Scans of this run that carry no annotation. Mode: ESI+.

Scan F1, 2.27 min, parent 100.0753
100.0747 100
100.1044 9

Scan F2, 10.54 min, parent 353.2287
102.0508 73
104.0563 47
107.0490 47
108.0691 47
110.0593 51
110.0866 65
121.0662 75
121.0824 60
123.0290 44
123.0941 58
127.0559 43
139.0056 65
139.0459 63
159.1126 42
163.0244 59
165.0777 100
182.1163 43
191.0775 55
195.0863 70
207.1244 55
222.1199 50
223.1040 40
236.0827 43
237.9961 68
238.0597 58
253.1469 54
268.2910 64
335.1711 50

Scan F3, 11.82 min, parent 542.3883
101.0938 33
113.0623 40
115.0755 100
116.0775 16
120.0536 39
129.0871 15
133.0838 69
136.9225 21
144.0418 21
151.0977 15
151.1151 25
152.0647 18
157.1221 71
160.1036 17
170.0863 17
192.9452 14
232.0691 21
242.1156 19
270.1132 23
273.0377 17
283.1342 24
291.1120 28
303.1671 18
308.1935 26
323.1404 17
354.1111 21
377.1864 22
427.3090 17

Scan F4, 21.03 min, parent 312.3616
103.0483 14
103.0920 1
105.0682 5
112.0214 2
121.9556 1
131.0790 1
147.0703 4
147.9325 1
167.0575 14
167.1259 1
182.0976 8
192.0451 3
205.0688 10
205.0981 2
209.1034 4
225.0994 5
225.1152 2
225.2520 4
237.2596 1
252.0552 2
268.2570 2
269.0836 2
284.3168 6
296.3348 3
312.3607 100

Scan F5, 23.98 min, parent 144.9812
103.9548 100
103.9912 16
141.3835 9

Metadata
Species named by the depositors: Environmental
Acquired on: Agilent 6545 LC/Q-TOF
Study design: Ex vivo communities derived from human microbiome samples were incubated with a range of drugs to study microbial drug metabolism. Runs cover drug incubations in several donor communities and in GAM medium with each drug.
Medium: GAM medium
Dataset: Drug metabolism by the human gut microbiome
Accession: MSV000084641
